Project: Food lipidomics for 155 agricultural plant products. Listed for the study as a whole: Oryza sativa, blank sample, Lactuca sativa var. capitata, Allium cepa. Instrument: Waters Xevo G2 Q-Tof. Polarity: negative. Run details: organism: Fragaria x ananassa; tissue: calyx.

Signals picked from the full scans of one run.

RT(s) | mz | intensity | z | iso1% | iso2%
453 | 979.731 | 4.1e2 | - | - | -
453 | 123.056 | 2.0e2 | - | - | -
453 | 479.482 | 1.6e2 | - | - | -
453 | 691.439 | 4.9e2 | - | - | -
453 | 144.883 | 5.0e2 | - | - | -
453 | 947.731 | 3.3e2 | - | - | -
453 | 199.804 | 3.2e2 | - | - | -
454 | 978.728 | 5.9e2 | - | - | -
454 | 320.714 | 4.0e2 | - | - | -
454 | 146.967 | 2.6e2 | - | - | -
454 | 322.714 | 4.9e2 | - | - | -
455 | 219.845 | 4.2e2 | - | - | -
455 | 137.011 | 2.1e2 | - | - | -
455 | 695.463 | 3.3e2 | - | - | -
455 | 992.821 | 1.3e2 | - | - | -
455 | 746.581 | 1.3e2 | - | - | -
455 | 917.738 | 1.3e2 | - | - | -
455 | 148.049 | 2.4e2 | - | - | -
455 | 300.208 | 2.3e2 | - | - | -
455 | 866.739 | 1.4e2 | - | - | -
455 | 975.747 | 2.5e2 | - | - | -
455 | 133.038 | 2.4e2 | - | - | -
455 | 133.010 | 1.1e2 | - | - | -
456 | 671.467 | 3.5e2 | - | - | -
456 | 976.813 | 3.2e2 | - | - | -
456 | 136.051 | 2.9e2 | - | - | -
456 | 130.042 | 1.4e2 | - | - | -
456 | 121.036 | 4.5e2 | - | - | -
456 | 601.476 | 3.5e2 | - | - | -
456 | 531.447 | 1.4e2 | - | - | -
457 | 975.805 | 3.0e2 | - | - | -
457 | 107.025 | 2.4e2 | - | - | -
457 | 937.530 | 2.1e2 | - | - | -
457 | 134.038 | 1.7e2 | - | - | -
457 | 195.812 | 4.4e2 | - | - | -
457 | 746.602 | 2.3e2 | - | - | -
457 | 124.049 | 2.1e2 | - | - | -
457 | 1524.158 | 1.8e2 | - | - | -
457 | 748.603 | 1.6e2 | - | - | -
457 | 669.452 | 5.4e2 | 1 | 44 | 45
457 | 255.821 | 4.4e2 | - | - | -
457 | 699.494 | 2.5e2 | - | - | -
457 | 146.964 | 2.0e2 | - | - | -
458 | 133.016 | 3.5e2 | - | - | -
458 | 691.421 | 2.9e2 | - | - | -
458 | 200.856 | 1.5e2 | - | - | -
458 | 611.540 | 5.0e2 | - | - | -
458 | 174.958 | 1.8e2 | - | - | -
458 | 182.837 | 1.1e2 | - | - | -
458 | 625.554 | 6.8e2 | - | - | -
458 | 109.041 | 5.5e2 | - | - | -
458 | 896.725 | 3.6e2 | - | - | -
458 | 696.468 | 2.9e2 | - | - | -
458 | 324.710 | 2.8e2 | - | - | -
458 | 527.453 | 1.6e2 | - | - | -
458 | 991.796 | 6.8e2 | - | - | -
459 | 975.827 | 2.2e2 | - | - | -
459 | 137.027 | 1.8e2 | - | - | -
459 | 953.525 | 1.3e2 | - | - | -
459 | 895.725 | 3.5e2 | - | - | -
459 | 943.767 | 6.7e2 | 1 | 58 | -
459 | 695.468 | 2.9e2 | - | - | -
460 | 144.880 | 3.6e2 | - | - | -
460 | 146.966 | 2.2e2 | - | - | -
460 | 670.441 | 2.2e2 | - | - | -
460 | 626.558 | 3.8e2 | - | - | -
460 | 320.716 | 2.0e2 | - | - | -
460 | 1046.756 | 1.4e2 | - | - | -
460 | 693.441 | 5.9e2 | - | - | -
460 | 691.439 | 3.9e2 | - | - | -
460 | 109.038 | 6.5e2 | - | - | -
460 | 134.893 | 1.8e2 | - | - | -
461 | 697.478 | 4.2e2 | - | - | -
461 | 943.781 | 4.4e2 | - | - | -
461 | 669.453 | 3.4e2 | - | - | -
461 | 1075.716 | 2.6e2 | - | - | -
461 | 133.019 | 1.3e2 | - | - | -
461 | 746.600 | 4.3e2 | - | - | -
461 | 1000.767 | 2.3e2 | - | - | -
461 | 837.781 | 2.2e2 | - | - | -
461 | 999.776 | 2.2e2 | - | - | -
461 | 130.040 | 1.8e2 | - | - | -
461 | 109.042 | 5.6e2 | - | - | -
461 | 144.885 | 2.8e2 | - | - | -
461 | 698.486 | 2.0e2 | - | - | -
462 | 929.740 | 3.8e2 | - | - | -
463 | 954.735 | 5.8e2 | - | - | -
463 | 975.770 | 5.0e2 | - | - | -
463 | 159.976 | 2.2e2 | - | - | -
463 | 612.532 | 1.8e2 | - | - | -
463 | 946.762 | 2.0e2 | - | - | -
463 | 144.881 | 1.6e2 | - | - | -
464 | 964.741 | 5.7e2 | - | - | -
464 | 917.763 | 4.1e2 | - | - | -
464 | 261.890 | 1.3e2 | - | - | -
464 | 929.769 | 1.3e2 | - | - | -
464 | 894.757 | 1.2e2 | - | - | -
464 | 137.027 | 1.1e2 | - | - | -
465 | 197.812 | 3.2e2 | - | - | -
465 | 559.470 | 2.3e2 | - | - | -
